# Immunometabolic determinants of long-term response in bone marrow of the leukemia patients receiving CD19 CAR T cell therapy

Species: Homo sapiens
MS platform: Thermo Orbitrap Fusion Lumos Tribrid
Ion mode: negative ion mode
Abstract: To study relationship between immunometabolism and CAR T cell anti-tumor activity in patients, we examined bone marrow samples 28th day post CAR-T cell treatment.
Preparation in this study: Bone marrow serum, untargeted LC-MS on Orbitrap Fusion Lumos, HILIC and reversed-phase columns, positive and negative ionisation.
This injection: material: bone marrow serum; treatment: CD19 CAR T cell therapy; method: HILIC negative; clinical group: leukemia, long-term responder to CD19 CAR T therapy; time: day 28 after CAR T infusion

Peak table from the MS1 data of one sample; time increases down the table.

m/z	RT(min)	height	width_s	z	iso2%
144.0455	5.83	1.9e5	6	-	-
574.3366	5.83	1.7e5	3	1	-
533.2845	5.83	1.1e5	4	1	-
234.9758	5.83	8.8e4	12	-	-
444.2761	5.84	2.9e5	3	1	-
385.1504	5.84	1.7e5	2	-	-
681.3468	5.84	7.8e4	2	-	-
112.9903	5.84	7.7e4	16	-	-
124.9914	5.85	1.0e6	9	-	-
101.0244	5.85	5.3e5	8	-	-
255.6307	5.85	2.6e5	2	-	-
194.9059	5.85	2.5e5	7	-	-
208.9346	5.85	2.3e5	2	-	-
512.2689	5.85	1.5e5	2	1	-
272.8831	5.85	1.4e5	3	-	-
232.9246	5.85	1.1e5	2	-	-
79.9573	5.85	9.6e4	11	-	-
210.9315	5.85	8.7e4	2	-	-
117.9286	5.86	3.5e5	5	1	-
114.9340	5.86	1.6e5	24	-	-
160.9987	5.86	1.6e5	3	-	-
146.9660	5.86	1.0e5	16	-	-
202.9653	5.86	7.8e4	8	-	-
161.9136	5.86	7.7e4	4	-	-
103.0421	5.87	4.8e5	3	-	-
355.1037	5.87	2.4e5	2	-	-
160.9356	5.87	2.0e5	5	-	-
391.0419	5.87	1.4e5	2	-	-
506.2658	5.87	1.1e5	5	-	-
216.8537	5.87	8.8e4	3	-	-
119.9470	5.87	8.4e4	3	-	-
238.9129	5.87	7.0e4	3	-	-
195.8110	5.88	1.2e6	3	-	-
132.9002	5.88	8.3e5	2	-	-
263.9498	5.88	8.2e5	3	1	29
176.0387	5.88	5.9e5	3	-	-
94.9250	5.88	5.2e5	2	-	-
227.0441	5.88	2.9e5	4	1	34
226.9964	5.88	2.1e5	5	-	-
223.0288	5.88	1.4e5	3	-	-
236.9529	5.88	1.2e5	5	-	-
201.8020	5.88	1.2e5	2	-	-
163.0401	5.88	9.7e4	3	-	-
321.1709	5.88	9.5e4	4	-	-
193.8155	5.88	8.4e4	2	-	-
225.0517	5.88	8.3e4	9	-	-
170.8332	5.88	7.9e4	4	-	-
202.0302	5.88	7.0e4	4	-	-
600.2294	5.89	8.5e5	3	1	9
636.3006	5.89	8.2e5	3	1	12
92.9280	5.89	7.6e5	3	-	-
153.8686	5.89	5.9e5	3	-	-
484.2840	5.89	5.8e5	3	-	-
124.1219	5.89	5.4e5	9	-	-
307.1188	5.89	4.8e5	3	1	-
155.8657	5.89	4.0e5	3	-	-
507.2236	5.89	3.6e5	3	-	-
501.0962	5.89	3.1e5	2	-	-
159.1027	5.89	2.9e5	3	-	-
213.0171	5.89	2.7e5	5	-	-
239.9055	5.89	2.6e5	4	-	-
241.9025	5.89	1.9e5	4	-	-
173.0042	5.89	1.8e5	5	-	-
317.5990	5.89	1.7e5	2	-	-
486.2812	5.89	1.6e5	2	-	-
195.0448	5.89	1.6e5	3	-	-
200.0331	5.89	1.6e5	3	-	-
162.8426	5.89	1.5e5	3	-	-
138.8900	5.89	1.4e5	4	-	-
164.8393	5.89	1.3e5	3	-	-
315.0229	5.89	1.1e5	17	-	-
329.1525	5.89	1.0e5	3	-	-
215.0141	5.89	1.0e5	3	-	-
616.2033	5.89	8.8e4	3	-	-
730.3307	5.89	8.8e4	2	-	-
371.1048	5.89	8.3e4	3	-	-
154.8688	5.89	7.9e4	3	-	-
157.8628	5.89	7.2e4	3	-	-
96.9221	5.89	7.1e4	3	-	-
166.8356	5.89	7.1e4	4	-	-
192.0303	5.89	7.1e4	9	-	-
257.8192	5.90	9.3e5	4	-	-
505.2084	5.90	7.4e5	2	1	-
555.1181	5.90	4.1e5	3	1	37
267.0735	5.90	4.1e5	3	1	-
309.1014	5.90	3.6e5	2	-	-
259.8162	5.90	3.0e5	4	-	-
443.0817	5.90	2.9e5	17	1	-
261.8924	5.90	2.3e5	3	-	-
128.9992	5.90	2.0e5	4	-	-
144.8697	5.90	2.0e5	4	-	-
146.8668	5.90	1.9e5	3	-	-
263.8894	5.90	1.6e5	3	-	-
96.9697	5.90	9.7e4	3	-	-
225.0260	5.90	9.2e4	3	-	-
256.8220	5.90	8.6e4	4	-	-
464.3019	5.90	8.0e4	3	-	-
169.8340	5.90	7.7e4	4	-	-
167.8367	5.90	7.6e4	4	-	-
220.9709	5.90	7.0e4	3	-	-
